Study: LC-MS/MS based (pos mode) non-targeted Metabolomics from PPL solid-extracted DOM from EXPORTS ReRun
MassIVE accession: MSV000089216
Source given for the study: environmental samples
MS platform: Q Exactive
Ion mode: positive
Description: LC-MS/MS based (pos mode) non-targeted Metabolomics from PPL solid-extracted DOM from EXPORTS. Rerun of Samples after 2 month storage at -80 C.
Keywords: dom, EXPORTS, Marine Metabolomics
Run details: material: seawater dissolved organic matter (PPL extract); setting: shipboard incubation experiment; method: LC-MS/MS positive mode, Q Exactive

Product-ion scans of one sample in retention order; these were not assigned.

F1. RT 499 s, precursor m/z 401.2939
217.0631 ... 18 / 183.1622 ... 12 / 147.1850 ... 5 / 74.0970 ... 100

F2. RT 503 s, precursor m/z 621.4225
621.4197 ... 23 / 217.7799 ... 15 / 185.1591 ... 9 / 183.1622 ... 44 / 147.1853 ... 8 / 74.0970 ... 100 / 57.0705 ... 4

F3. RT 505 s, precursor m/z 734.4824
439.3923 ... 5 / 299.8074 ... 6 / 222.1090 ... 14 / 185.1588 ... 43 / 183.1624 ... 50 / 169.1924 ... 5 / 147.1849 ... 10 / 111.1225 ... 5 / 74.0970 ... 100

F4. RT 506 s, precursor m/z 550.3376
303.3199 ... 6 / 74.0970 ... 100 / 57.0705 ... 13

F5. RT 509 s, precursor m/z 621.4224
621.4160 ... 7 / 218.7579 ... 11 / 185.1589 ... 11 / 183.1622 ... 53 / 147.1856 ... 9 / 74.0970 ... 100

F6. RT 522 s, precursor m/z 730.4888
185.1593 ... 18 / 183.1622 ... 84 / 147.1854 ... 13 / 74.0970 ... 100

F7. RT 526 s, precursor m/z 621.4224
219.9456 ... 8 / 185.1590 ... 15 / 183.1622 ... 52 / 147.1856 ... 8 / 74.0970 ... 100 / 57.0707 ... 4

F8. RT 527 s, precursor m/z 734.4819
607.7084 ... 5 / 486.8509 ... 6 / 217.2108 ... 5 / 210.7744 ... 5 / 185.1590 ... 48 / 183.1620 ... 44 / 147.1853 ... 11 / 74.0970 ... 100 / 68.9143 ... 6 / 59.9733 ... 4

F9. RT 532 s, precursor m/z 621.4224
185.1594 ... 13 / 183.1624 ... 48 / 147.1852 ... 9 / 74.0970 ... 100

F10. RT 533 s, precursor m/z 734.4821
253.8243 ... 4 / 220.9400 ... 14 / 214.9350 ... 4 / 185.1594 ... 42 / 183.1623 ... 35 / 147.1865 ... 9 / 74.0970 ... 100

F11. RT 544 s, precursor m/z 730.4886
294.2237 ... 5 / 185.1591 ... 15 / 183.1624 ... 84 / 147.1853 ... 13 / 74.0971 ... 100

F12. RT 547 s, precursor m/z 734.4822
643.9686 ... 6 / 303.3358 ... 9 / 218.0129 ... 34 / 185.1590 ... 46 / 183.1623 ... 50 / 147.1852 ... 12 / 74.0970 ... 100 / 69.9960 ... 5 / 61.9544 ... 6

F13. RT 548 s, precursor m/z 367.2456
367.2445 ... 100 / 355.0748 ... 7 / 251.7830 ... 7 / 221.7766 ... 14 / 210.9571 ... 12 / 111.9949 ... 6 / 109.0646 ... 5 / 107.0854 ... 7 / 81.0710 ... 8 / 74.0970 ... 14 / 60.9750 ... 5

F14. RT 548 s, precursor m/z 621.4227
185.1594 ... 11 / 183.1623 ... 53 / 147.1855 ... 9 / 74.0970 ... 100

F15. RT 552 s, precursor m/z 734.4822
393.9336 ... 4 / 332.0901 ... 5 / 185.1591 ... 40 / 183.1622 ... 46 / 147.1857 ... 8 / 130.9133 ... 4 / 76.9759 ... 4 / 74.0970 ... 100

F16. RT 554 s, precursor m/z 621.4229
221.7822 ... 5 / 185.1588 ... 10 / 183.1623 ... 48 / 147.1850 ... 9 / 74.0971 ... 100

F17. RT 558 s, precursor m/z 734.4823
541.0329 ... 5 / 303.3326 ... 6 / 225.8772 ... 4 / 220.1230 ... 17 / 185.1594 ... 40 / 183.1623 ... 50 / 147.1857 ... 10 / 109.9400 ... 5 / 78.9272 ... 4 / 74.0970 ... 100 / 59.0499 ... 9 / 58.9040 ... 4

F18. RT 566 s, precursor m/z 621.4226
221.7630 ... 6 / 185.1590 ... 11 / 183.1623 ... 47 / 147.1852 ... 7 / 74.0970 ... 100

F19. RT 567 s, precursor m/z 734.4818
303.3170 ... 7 / 218.0279 ... 12 / 218.0013 ... 13 / 196.8652 ... 4 / 185.1589 ... 42 / 183.1622 ... 40 / 147.1856 ... 12 / 143.0186 ... 4 / 74.0970 ... 100 / 74.0525 ... 4

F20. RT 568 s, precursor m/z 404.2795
376.1713 ... 5 / 303.3250 ... 5 / 219.1950 ... 18 / 168.9074 ... 4 / 75.1003 ... 5 / 74.0970 ... 100 / 57.0707 ... 11

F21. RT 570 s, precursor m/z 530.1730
530.1718 ... 72 / 415.0356 ... 15 / 344.9767 ... 63 / 303.3426 ... 5 / 226.9088 ... 5 / 218.1350 ... 17 / 218.1096 ... 10 / 91.0578 ... 41 / 74.0970 ... 100 / 73.0474 ... 29 / 57.0706 ... 12

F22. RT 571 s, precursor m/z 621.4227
218.9367 ... 8 / 218.9110 ... 5 / 185.1593 ... 11 / 183.1624 ... 53 / 147.1854 ... 9 / 74.0970 ... 100

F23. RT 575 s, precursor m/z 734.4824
535.0026 ... 6 / 185.1591 ... 44 / 183.1620 ... 39 / 147.1858 ... 11 / 140.8886 ... 5 / 74.0971 ... 100 / 51.9714 ... 4

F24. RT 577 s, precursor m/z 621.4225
185.1593 ... 10 / 183.1623 ... 46 / 147.1853 ... 8 / 74.0970 ... 100

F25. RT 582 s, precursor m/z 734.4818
731.8568 ... 6 / 712.6272 ... 5 / 185.1588 ... 48 / 184.1658 ... 6 / 183.1625 ... 42 / 147.1857 ... 15 / 74.0970 ... 100

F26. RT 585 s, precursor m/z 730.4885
218.9438 ... 10 / 185.1591 ... 18 / 183.1621 ... 94 / 147.1854 ... 17 / 74.0970 ... 100

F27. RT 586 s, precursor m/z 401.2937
343.1306 ... 13 / 295.1685 ... 5 / 220.0021 ... 8 / 183.1618 ... 10 / 147.1853 ... 5 / 74.0970 ... 100 / 57.0704 ... 4

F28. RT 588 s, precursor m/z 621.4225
303.3275 ... 4 / 185.1597 ... 15 / 183.1622 ... 46 / 147.1852 ... 9 / 74.0970 ... 100

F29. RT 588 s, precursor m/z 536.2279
393.1310 ... 11 / 135.0803 ... 77 / 74.0970 ... 100 / 57.0705 ... 11

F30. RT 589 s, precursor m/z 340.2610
225.0353 ... 5 / 155.0470 ... 5 / 98.9845 ... 39 / 74.0971 ... 100 / 57.0706 ... 13

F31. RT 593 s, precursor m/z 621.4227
621.4137 ... 4 / 303.3289 ... 4 / 185.1593 ... 10 / 183.1621 ... 40 / 147.1855 ... 9 / 74.0970 ... 100

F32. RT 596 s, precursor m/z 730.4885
219.1997 ... 10 / 185.1591 ... 15 / 183.1622 ... 83 / 147.1855 ... 12 / 74.0970 ... 100

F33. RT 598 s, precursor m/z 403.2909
398.1830 ... 8 / 375.1680 ... 25 / 343.1332 ... 14 / 183.1624 ... 4 / 147.1855 ... 6 / 74.0970 ... 100

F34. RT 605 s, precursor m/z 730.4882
218.2336 ... 5 / 185.1595 ... 15 / 183.1623 ... 79 / 147.1855 ... 12 / 74.0970 ... 100

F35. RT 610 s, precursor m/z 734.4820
726.8665 ... 5 / 673.0549 ... 5 / 527.7425 ... 5 / 438.3749 ... 4 / 313.9785 ... 5 / 294.2234 ... 7 / 217.1445 ... 4 / 211.1180 ... 5 / 197.0361 ... 5 / 185.1591 ... 41 / 183.1624 ... 51 / 147.1856 ... 9 / 102.0765 ... 4 / 74.0971 ... 100

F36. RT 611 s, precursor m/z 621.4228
185.1591 ... 14 / 183.1623 ... 51 / 147.1853 ... 8 / 74.0970 ... 100

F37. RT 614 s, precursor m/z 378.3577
242.9898 ... 17 / 219.6462 ... 14 / 74.0970 ... 100 / 57.0706 ... 11

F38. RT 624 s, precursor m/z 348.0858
348.0863 ... 100 / 333.0605 ... 6 / 139.1435 ... 6 / 80.9483 ... 11 / 74.0969 ... 7

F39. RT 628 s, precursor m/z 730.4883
292.2274 ... 6 / 185.1593 ... 15 / 183.1622 ... 82 / 147.1856 ... 12 / 74.0970 ... 100

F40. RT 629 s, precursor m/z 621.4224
185.1593 ... 12 / 183.1622 ... 49 / 147.1855 ... 9 / 74.0970 ... 100

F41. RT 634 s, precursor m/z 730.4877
292.2284 ... 5 / 185.1593 ... 17 / 183.1623 ... 93 / 147.1857 ... 14 / 74.0970 ... 100

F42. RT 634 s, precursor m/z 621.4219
185.1593 ... 13 / 183.1623 ... 53 / 147.1853 ... 10 / 74.0971 ... 100

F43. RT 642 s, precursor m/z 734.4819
303.3239 ... 6 / 294.2239 ... 4 / 217.1756 ... 14 / 217.1482 ... 15 / 185.1592 ... 41 / 183.1622 ... 40 / 147.1855 ... 13 / 80.9482 ... 4 / 74.0970 ... 100

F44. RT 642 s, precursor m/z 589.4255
303.3349 ... 7 / 217.2161 ... 24 / 74.0970 ... 100 / 57.0705 ... 5

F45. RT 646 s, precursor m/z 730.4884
292.2278 ... 6 / 185.1592 ... 15 / 183.1622 ... 81 / 147.1857 ... 13 / 74.0970 ... 100

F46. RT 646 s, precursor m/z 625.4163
185.1594 ... 31 / 183.1621 ... 26 / 147.1853 ... 8 / 74.0970 ... 100

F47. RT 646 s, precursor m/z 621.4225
217.2486 ... 5 / 185.1592 ... 13 / 183.1622 ... 54 / 147.1858 ... 10 / 74.0970 ... 100

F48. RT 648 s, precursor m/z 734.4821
218.8317 ... 8 / 185.1594 ... 42 / 183.1624 ... 47 / 147.1855 ... 14 / 74.0970 ... 100

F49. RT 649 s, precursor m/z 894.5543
403.2910 ... 19 / 401.2928 ... 17 / 303.3436 ... 6 / 294.2234 ... 4 / 292.2274 ... 6 / 218.0625 ... 20 / 185.1591 ... 32 / 183.1623 ... 92 / 147.1855 ... 17 / 74.0970 ... 100

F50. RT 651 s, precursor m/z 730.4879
292.2281 ... 5 / 185.1592 ... 18 / 183.1622 ... 93 / 147.1856 ... 14 / 74.0970 ... 100

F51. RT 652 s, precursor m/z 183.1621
159.9692 ... 6 / 131.9745 ... 12 / 113.9639 ... 22 / 74.0971 ... 100 / 72.9377 ... 5 / 57.0706 ... 8
